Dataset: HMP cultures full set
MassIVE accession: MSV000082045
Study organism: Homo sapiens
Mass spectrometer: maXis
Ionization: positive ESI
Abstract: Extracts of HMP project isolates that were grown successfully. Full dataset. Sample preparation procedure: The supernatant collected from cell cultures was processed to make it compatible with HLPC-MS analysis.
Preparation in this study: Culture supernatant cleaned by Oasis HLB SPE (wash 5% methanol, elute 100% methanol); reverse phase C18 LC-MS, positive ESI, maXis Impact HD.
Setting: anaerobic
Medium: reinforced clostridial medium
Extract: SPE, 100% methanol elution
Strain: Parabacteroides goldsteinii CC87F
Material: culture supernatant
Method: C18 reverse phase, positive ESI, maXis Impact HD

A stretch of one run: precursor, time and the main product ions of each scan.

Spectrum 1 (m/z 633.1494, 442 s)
[223.0633,5];[225.0583,5];[299.0642,5];[355.0710,3];[356.0721,4];[357.0679,5];[371.1015,4];[372.1056,4];[373.0992,4];[633.1484,100]

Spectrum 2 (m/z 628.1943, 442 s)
[223.0631,69];[225.0426,79];[266.9989,28];[285.0095,37];[299.0638,37];[355.0709,85];[356.0751,22];[371.1002,100];[372.1005,31];[445.1193,21]

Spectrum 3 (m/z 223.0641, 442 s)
[80.9421,53];[151.0232,32];[191.0015,66];[198.9614,61];[209.0089,100];[211.0063,76];[214.9822,50]

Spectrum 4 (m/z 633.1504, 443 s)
[223.0625,5];[225.0643,3];[227.0409,3];[285.0178,3];[299.0696,4];[355.0659,3];[357.0727,4];[372.1013,5];[373.0984,6];[633.1495,100]

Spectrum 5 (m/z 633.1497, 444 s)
[75.0410,9];[91.0597,5];[138.0128,5];[209.0087,5];[227.0327,5];[357.0687,8];[361.0638,5];[372.1029,7];[571.3649,5];[633.1489,100]

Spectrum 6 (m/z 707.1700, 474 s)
[225.0418,7];[226.0482,4];[299.0620,7];[300.0621,5];[301.0616,5];[356.0719,6];[357.0714,7];[371.1043,8];[373.1019,6];[707.1705,100]

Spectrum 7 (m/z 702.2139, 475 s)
[167.0562,44];[223.0636,89];[225.0426,95];[285.0109,90];[299.0622,98];[300.0609,36];[355.0717,94];[359.0265,49];[371.1005,100];[429.0919,53]

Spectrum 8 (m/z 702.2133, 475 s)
[223.0642,68];[225.0433,96];[285.0100,52];[299.0614,100];[355.0707,75];[359.0275,30];[371.1005,91];[372.1061,31];[429.0899,37];[445.1230,36]

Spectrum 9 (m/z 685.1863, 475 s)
[167.0563,43];[223.0635,47];[225.0447,62];[285.0089,56];[299.0603,67];[355.0681,69];[359.0314,61];[371.1011,81];[429.0926,100];[445.1167,39]

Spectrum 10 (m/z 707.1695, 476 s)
[223.0617,4];[225.0473,6];[299.0641,6];[355.0727,3];[356.0698,4];[357.0779,4];[371.0969,4];[372.1020,5];[373.0931,4];[707.1671,100]

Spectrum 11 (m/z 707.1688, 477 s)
[223.0642,10];[225.0696,13];[300.0651,7];[355.0718,8];[357.0683,17];[359.0337,7];[372.1016,9];[373.1018,9];[431.0923,11];[707.1694,100]

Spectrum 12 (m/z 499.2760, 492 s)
[84.0802,8];[151.1269,9];[169.0900,12];[180.9117,7];[233.1331,12];[302.8178,8];[414.7344,9];[475.3988,7];[479.1253,10];[499.2769,100]

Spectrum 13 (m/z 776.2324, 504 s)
[223.0650,40];[225.0434,57];[285.0110,60];[299.0618,82];[355.0701,64];[359.0302,32];[371.1013,100];[372.1014,42];[429.0878,47];[445.1205,39]

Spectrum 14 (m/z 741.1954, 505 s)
[149.0458,24];[167.0563,46];[225.0435,26];[239.0964,36];[299.0635,100];[300.0629,23];[344.9721,20];[359.0308,33];[429.0877,23];[503.1070,23]

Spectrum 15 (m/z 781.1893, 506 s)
[225.0443,18];[285.0110,13];[299.0638,14];[301.0615,9];[355.0684,13];[360.0282,11];[371.1065,13];[372.1061,11];[373.1003,15];[781.1851,100]

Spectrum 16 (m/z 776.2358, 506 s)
[223.0650,39];[225.0424,58];[281.0503,39];[285.0129,85];[299.0602,75];[355.0674,49];[359.0340,39];[371.1003,100];[445.1189,63];[503.1128,28]

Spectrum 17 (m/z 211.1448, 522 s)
[86.0945,17];[93.0663,7];[98.0577,5];[114.0526,4];[126.0605,9];[153.0669,6];[169.0734,5];[183.1540,13];[185.1124,7];[211.1471,100]

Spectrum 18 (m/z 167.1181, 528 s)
[109.0649,10];[109.0997,10];[120.0787,20];[122.9707,11];[124.0849,10];[125.0776,9];[139.1212,44];[167.1190,100]

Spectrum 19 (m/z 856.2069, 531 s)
[225.0410,21];[299.0603,28];[300.0639,24];[301.0607,24];[357.0730,22];[361.0266,18];[371.0979,27];[372.1000,19];[373.1012,29];[856.2057,100]

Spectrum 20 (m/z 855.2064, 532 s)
[225.0442,25];[285.0108,17];[299.0612,29];[355.0689,29];[356.0708,18];[371.1030,33];[372.1000,29];[373.0989,25];[445.1153,15];[855.2032,100]

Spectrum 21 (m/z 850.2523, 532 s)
[223.0647,38];[225.0432,48];[285.0098,64];[299.0621,88];[355.0709,87];[356.0691,30];[359.0282,43];[371.1022,100];[429.0861,31];[445.1195,51]

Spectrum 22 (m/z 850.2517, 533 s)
[223.0652,41];[225.0432,62];[285.0139,77];[299.0642,73];[355.0701,100];[359.0255,34];[371.1039,99];[429.0926,43];[445.1246,51];[807.9941,58]

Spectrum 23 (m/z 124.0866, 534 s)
[84.0636,6];[106.0694,8];[110.0705,4];[124.0849,100]

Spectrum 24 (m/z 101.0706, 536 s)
[100.0767,21];[100.5078,9];[101.0715,100]

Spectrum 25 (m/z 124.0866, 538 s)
[123.0907,10];[123.9623,17];[124.0294,6];[124.0856,100]

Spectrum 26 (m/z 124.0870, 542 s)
[83.0578,3];[124.0847,100]

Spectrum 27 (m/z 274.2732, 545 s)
[88.0780,6];[106.0860,14];[203.1668,6];[215.1349,8];[221.0719,12];[228.2340,5];[254.2453,7];[255.2430,9];[257.2505,7];[274.2757,100]

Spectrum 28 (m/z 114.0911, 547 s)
[80.0589,10];[92.9527,7];[99.0057,21];[99.9087,6];[114.0934,100]

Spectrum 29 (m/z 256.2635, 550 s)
[85.1010,77];[98.0583,92];[173.1334,100];[195.1443,69];[208.0306,85]

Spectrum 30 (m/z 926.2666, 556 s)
[247.9320,24];[285.0115,15];[299.0632,25];[355.0714,24];[359.0270,16];[371.1001,40];[445.1203,21];[789.9847,16];[922.0098,100];[923.0134,43]
